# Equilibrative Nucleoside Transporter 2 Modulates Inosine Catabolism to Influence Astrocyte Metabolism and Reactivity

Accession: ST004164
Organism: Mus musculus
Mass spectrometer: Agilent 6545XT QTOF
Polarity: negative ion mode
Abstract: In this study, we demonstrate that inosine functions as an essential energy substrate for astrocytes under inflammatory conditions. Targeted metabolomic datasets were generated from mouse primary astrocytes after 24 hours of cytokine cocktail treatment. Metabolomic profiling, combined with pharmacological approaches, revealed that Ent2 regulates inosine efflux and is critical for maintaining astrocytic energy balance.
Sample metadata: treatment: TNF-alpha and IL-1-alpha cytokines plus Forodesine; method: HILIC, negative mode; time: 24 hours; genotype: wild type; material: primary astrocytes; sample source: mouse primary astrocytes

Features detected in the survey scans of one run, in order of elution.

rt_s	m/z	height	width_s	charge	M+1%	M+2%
8	85.0	3.7e2	3	-	-	-
13	131.0	3.1e2	3	-	-	-
15	78.9	2.7e2	3	-	-	-
16	117.0	2.8e2	8	-	-	-
19	73.0	3.8e2	37	-	-	-
20	87.0	2.7e2	4	-	-	-
20	231.0	2.8e2	12	-	-	-
24	99.0	3.4e2	3	-	-	-
26	80.9	2.8e2	3	-	-	-
37	66.0	3.6e2	25	-	-	-
37	117.0	3.1e2	6	-	-	-
40	131.0	2.9e2	6	-	-	-
44	80.9	2.7e2	5	-	-	-
47	117.0	2.9e2	3	-	-	-
48	87.0	3.0e2	4	-	-	-
48	131.0	3.5e2	2	-	-	-
60	157.0	3.5e2	5	-	-	-
73	456.8	3.5e2	2	-	-	-
75	240.9	3.7e2	3	-	-	-
76	231.0	3.9e2	2	-	-	-
89	201.0	3.1e2	4	-	-	-
90	148.0	3.4e2	4	-	-	-
90	71.0	3.0e2	3	-	-	-
90	115.0	2.9e2	5	-	-	-
91	208.0	3.8e2	6	-	-	-
91	72.0	3.7e2	4	-	-	-
91	217.0	3.4e2	13	-	-	-
92	261.0	3.1e2	6	-	-	-
95	339.0	2.4e2	5	-	-	-
101	165.0	3.7e2	5	-	-	-
108	112.1	3.2e2	3	-	-	-
108	217.0	3.1e2	7	-	-	-
109	280.0	3.1e2	2	-	-	-
109	201.0	2.5e2	4	-	-	-
110	165.0	3.9e2	5	-	-	-
111	129.1	3.5e2	7	-	-	-
114	72.0	3.3e2	3	-	-	-
115	53.0	3.4e2	6	-	-	-
126	217.1	2.9e2	2	-	-	-
127	136.9	3.8e2	9	-	-	-
128	103.0	3.5e2	3	-	-	-
129	69.0	3.2e2	8	-	-	-
129	160.8	3.1e2	7	-	-	-
131	162.8	3.0e2	6	-	-	-
135	203.1	3.2e2	3	-	-	-
147	73.0	2.8e2	2	-	-	-
149	453.0	3.8e2	2	-	-	-
150	127.0	3.4e2	3	-	-	-
151	296.0	3.3e2	3	-	-	-
152	73.0	3.0e2	4	-	-	-
154	154.9	3.0e2	11	-	-	-
163	287.0	2.9e2	7	-	-	-
172	257.9	3.2e2	6	-	-	-
174	154.9	2.9e2	4	-	-	-
176	85.0	3.9e2	6	-	-	-
178	173.0	2.9e2	3	-	-	-
181	287.0	3.6e2	6	-	-	-
182	257.9	2.5e2	4	-	-	-
182	67.0	3.7e2	20	-	-	-
187	206.0	3.3e2	5	-	-	-
188	173.0	3.5e2	3	-	-	-
188	175.0	3.3e2	2	-	-	-
189	197.0	3.7e2	5	-	-	-
191	116.9	3.4e2	9	-	-	-
192	135.0	3.5e2	7	-	-	-
197	805.8	3.6e2	2	-	-	-
197	940.7	3.2e2	3	-	-	-
198	842.8	3.7e2	5	-	-	-
198	903.7	3.6e2	4	-	-	-
198	854.7	3.2e2	4	-	-	-
199	1001.7	3.4e2	4	-	-	-
200	1030.7	3.5e2	6	-	-	-
201	1179.7	3.0e2	8	-	-	-
202	651.9	2.8e2	7	-	-	-
202	1031.7	2.3e2	4	-	-	-
202	1275.7	3.2e2	9	-	-	-
203	1109.7	2.6e2	3	-	-	-
204	1010.8	3.7e2	17	-	-	-
204	1180.7	3.3e2	17	-	-	-
205	1059.7	3.8e2	14	-	-	-
206	991.8	3.8e2	13	-	-	-
206	847.8	3.2e2	10	-	-	-
207	702.8	2.4e2	5	-	-	-
207	749.8	3.5e2	8	-	-	-
208	1207.7	3.3e2	12	-	-	-
208	1040.3	2.7e2	5	-	-	-
209	1060.7	3.5e2	15	-	-	-
209	1304.7	2.6e2	10	-	-	-
210	1206.7	3.9e2	14	-	-	-
210	1305.7	3.5e2	6	-	-	-
211	1109.7	2.7e2	3	-	-	-
211	1140.8	3.6e2	18	-	-	-
211	1286.7	2.7e2	3	-	-	-
212	1256.7	3.3e2	13	1	74	-
212	1157.7	3.0e2	9	-	-	-
213	989.8	3.2e2	12	-	-	-
213	1255.7	3.6e2	14	-	-	-
214	1158.7	3.2e2	10	-	-	-
214	1187.2	3.1e2	3	-	-	-
214	1332.7	3.0e2	12	-	-	-
216	1333.7	3.7e2	9	-	-	-
216	1285.2	2.7e2	2	1	90	-
220	1062.7	3.7e2	3	-	-	-
220	1220.8	3.7e2	2	-	-	-
223	1099.0	3.9e2	3	-	-	-
225	1165.0	3.6e2	2	-	-	-
228	556.9	3.2e2	3	-	-	-
229	302.9	2.8e2	2	-	-	-
231	115.0	3.8e2	8	-	-	-
231	318.9	3.1e2	9	-	-	-
234	217.0	3.7e2	9	-	-	-
244	154.9	3.0e2	3	-	-	-
247	197.0	3.6e2	5	-	-	-
248	153.0	3.5e2	4	-	-	-
249	173.0	2.8e2	5	-	-	-
257	195.1	3.8e2	6	-	-	-
262	154.1	3.5e2	5	-	-	-
271	87.0	3.0e2	7	-	-	-
273	391.0	3.4e2	2	-	-	-
278	114.0	3.8e2	3	-	-	-
278	72.0	3.6e2	3	-	-	-
286	272.1	3.6e2	2	-	-	-
289	116.9	3.0e2	10	-	-	-
290	97.0	3.0e2	5	-	-	-
299	97.0	3.2e2	6	-	-	-
303	61.0	3.7e2	6	-	-	-
315	87.0	3.3e2	3	-	-	-
316	613.1	3.1e2	3	-	-	-
317	81.0	2.8e2	2	-	-	-
318	78.0	3.4e2	21	-	-	-
327	198.9	3.9e2	10	-	-	-
327	338.9	3.6e2	4	-	-	-
327	398.9	3.2e2	4	-	-	-
333	234.0	2.8e2	5	-	-	-
337	73.0	2.7e2	2	-	-	-
340	173.0	3.5e2	3	-	-	-
341	373.0	3.9e2	2	-	-	-
342	153.0	3.4e2	2	-	-	-
342	78.0	2.7e2	4	-	-	-
342	57.0	3.2e2	3	-	-	-
344	96.0	3.4e2	2	-	-	-
345	67.0	3.2e2	8	-	-	-
350	373.0	3.2e2	5	-	-	-
351	176.9	3.7e2	4	-	-	-
351	435.1	3.3e2	3	-	-	-
355	641.9	3.6e2	3	-	-	-
355	625.9	2.8e2	4	-	-	-
360	234.9	3.0e2	3	-	-	-
360	173.0	3.4e2	9	-	-	-
363	62.0	3.6e2	3	-	-	-
366	62.0	3.3e2	2	-	-	-
368	197.0	3.7e2	8	-	-	-
369	234.0	3.7e2	15	-	-	-
370	164.0	3.2e2	7	-	-	-
374	143.0	3.2e2	2	-	-	-
381	192.0	3.4e2	6	-	-	-
389	164.0	3.6e2	22	-	-	-
389	99.9	3.1e2	4	-	-	-
390	192.0	3.3e2	9	-	-	-
391	417.1	2.7e2	14	-	-	-
396	216.1	3.5e2	3	-	-	-
404	175.0	3.6e2	13	-	-	-
404	417.1	3.0e2	3	-	-	-
405	195.9	3.6e2	19	-	-	-
411	323.1	2.7e2	2	-	-	-
414	129.0	3.2e2	14	-	-	-
420	80.9	3.1e2	3	-	-	-
427	195.9	3.4e2	12	-	-	-
428	164.0	3.4e2	16	-	-	-
429	99.9	3.7e2	9	-	-	-
430	179.0	3.4e2	9	-	-	-
430	129.0	3.0e2	5	-	-	-
433	156.9	3.7e2	3	-	-	-
435	189.0	2.4e2	2	-	-	-
440	156.9	3.3e2	4	-	-	-
440	179.0	2.5e2	4	-	-	-
441	164.0	3.0e2	3	-	-	-
442	195.9	3.5e2	24	-	-	-
446	265.1	3.2e2	9	-	-	-
447	199.0	3.9e2	7	-	-	-
448	295.0	3.3e2	11	-	-	-
449	80.9	3.5e2	11	-	-	-
452	258.9	3.7e2	16	-	-	-
454	265.1	3.5e2	3	-	-	-
455	179.0	3.4e2	10	-	-	-
458	1239.9	3.1e2	2	-	-	-
464	265.1	3.5e2	15	-	-	-
464	179.0	3.7e2	8	-	-	-
467	156.9	3.7e2	6	-	-	-
467	129.0	3.1e2	3	-	-	-
469	255.2	3.5e2	20	-	-	-
470	120.0	2.9e2	6	-	-	-
470	99.9	2.8e2	4	-	-	-
470	80.9	3.9e2	16	-	-	-
472	179.0	3.0e2	7	-	-	-
474	189.0	3.8e2	8	-	-	-
474	436.1	2.7e2	4	-	-	-
482	292.9	2.8e2	7	-	-	-
482	120.0	3.1e2	3	-	-	-
490	344.0	3.3e2	19	-	-	-
